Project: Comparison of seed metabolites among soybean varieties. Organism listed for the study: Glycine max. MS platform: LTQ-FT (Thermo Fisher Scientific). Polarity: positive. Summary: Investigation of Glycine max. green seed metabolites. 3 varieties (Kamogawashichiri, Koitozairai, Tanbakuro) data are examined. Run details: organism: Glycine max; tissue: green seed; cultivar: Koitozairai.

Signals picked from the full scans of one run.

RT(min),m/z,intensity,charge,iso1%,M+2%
16.19,205.096,4.1e4,-,-,-
16.25,649.296,2.7e5,1,32,7
16.25,649.268,4.1e4,1,35,-
16.25,324.642,1.5e4,-,-,-
16.25,246.123,1.4e4,1,23,-
16.25,324.645,9.9e3,-,-,-
16.25,1093.499,9.3e3,-,-,-
16.25,246.125,6.8e3,-,-,-
16.29,205.097,1.7e5,1,3,-
16.29,409.188,3.4e4,1,37,-
16.29,649.313,3.2e4,-,-,-
16.29,649.327,2.7e4,1,44,11
16.29,205.094,2.3e4,1,12,-
16.29,246.124,2.0e4,1,17,-
16.29,206.101,1.6e4,-,-,-
16.29,206.100,1.6e4,-,-,-
16.29,1305.790,1.1e4,1,55,37
16.29,102.548,8.4e3,-,-,-
16.29,409.199,8.3e3,-,-,-
16.29,409.175,7.0e3,-,-,-
16.32,205.100,2.3e4,1,16,-
16.32,205.101,1.4e4,-,-,-
16.32,205.093,9.7e3,1,21,-
16.32,409.194,9.6e3,-,-,-
16.32,235.181,6.8e3,-,-,-
16.35,205.098,9.7e4,1,4,-
16.60,568.261,6.8e3,-,-,-
16.65,565.176,5.5e4,1,18,-
16.69,235.180,7.9e3,-,-,-
16.74,435.129,3.2e4,1,14,-
16.87,464.140,7.1e3,-,-,-
16.96,810.917,1.1e4,-,-,-
17.00,295.121,9.8e3,-,-,-
17.00,295.116,7.3e3,-,-,-
17.03,295.129,5.4e4,1,13,-
17.03,295.123,1.1e4,-,-,-
17.03,295.118,7.6e3,-,-,-
17.07,727.256,1.5e4,1,32,-
17.15,433.134,4.7e4,1,12,-
17.15,433.141,7.2e3,-,-,-
